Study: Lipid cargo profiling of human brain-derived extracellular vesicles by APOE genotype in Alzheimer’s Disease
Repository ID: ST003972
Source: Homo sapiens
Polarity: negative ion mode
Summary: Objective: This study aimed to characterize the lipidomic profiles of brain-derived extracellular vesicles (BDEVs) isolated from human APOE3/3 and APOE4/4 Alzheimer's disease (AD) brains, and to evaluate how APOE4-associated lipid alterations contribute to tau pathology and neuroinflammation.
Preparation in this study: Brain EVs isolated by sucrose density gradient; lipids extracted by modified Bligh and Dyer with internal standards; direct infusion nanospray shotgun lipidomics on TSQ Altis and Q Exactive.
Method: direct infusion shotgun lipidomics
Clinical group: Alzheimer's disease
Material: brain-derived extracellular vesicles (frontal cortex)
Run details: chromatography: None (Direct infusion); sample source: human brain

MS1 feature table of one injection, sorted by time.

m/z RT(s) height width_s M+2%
866.521 219 7.0e4 6 -
817.505 219 6.0e4 3 -
789.348 219 5.2e4 8 -
715.508 220 7.6e4 6 -
879.671 220 7.4e4 5 -
694.957 220 7.2e4 8 -
878.632 220 5.3e4 2 -
740.013 220 5.8e4 8 -
835.647 221 7.4e4 8 -
856.609 221 6.2e4 5 -
567.447 221 7.5e4 5 -
709.441 221 7.4e4 3 -
808.528 222 5.3e4 6 -
858.929 223 6.6e4 2 -
832.609 223 7.6e4 8 -
591.404 224 7.3e4 14 -
920.945 224 6.0e4 8 -
678.436 225 7.1e4 26 -
575.482 225 6.8e4 4 -
743.488 225 6.3e4 6 -
601.498 226 7.6e4 5 -
916.521 226 7.2e4 12 -
660.554 226 7.1e4 7 -
827.521 226 6.5e4 13 -
756.556 226 6.2e4 6 -
603.477 227 7.6e4 3 -
874.675 227 7.4e4 14 -
723.480 227 7.4e4 4 -
770.571 227 7.1e4 10 -
683.503 227 6.7e4 9 -
650.368 227 6.6e4 14 -
664.348 227 5.6e4 4 -
893.539 227 7.0e4 4 -
728.514 227 6.5e4 3 -
870.515 228 7.4e4 9 -
902.544 228 6.6e4 7 -
698.604 228 6.4e4 4 -
975.836 229 5.6e4 4 -
917.542 229 7.0e4 19 -
634.337 229 5.6e4 6 -
802.960 229 5.4e4 4 -
965.562 230 7.4e4 6 -
912.569 230 7.3e4 8 -
874.583 230 7.0e4 6 -
891.671 230 5.8e4 5 -
581.329 230 5.5e4 6 -
920.945 230 6.5e4 3 -
564.295 230 4.9e4 5 -
744.483 231 6.1e4 10 -
745.523 231 5.5e4 3 -
842.551 231 5.2e4 5 -
908.926 232 6.2e4 7 -
711.981 233 7.4e4 4 -
830.555 235 7.5e4 7 -
925.927 235 6.9e4 12 -
610.958 235 6.7e4 7 -
971.944 235 6.8e4 10 -
592.363 235 6.2e4 10 -
558.333 235 6.2e4 8 -
728.526 236 7.0e4 7 -
653.493 236 6.9e4 8 -
834.950 236 6.5e4 4 -
650.368 236 6.0e4 4 -
902.936 236 5.7e4 2 -
769.503 236 7.5e4 5 -
759.942 236 7.4e4 9 -
721.504 236 6.4e4 9 -
626.529 236 6.2e4 5 -
854.520 237 5.8e4 3 -
753.545 239 6.2e4 8 -
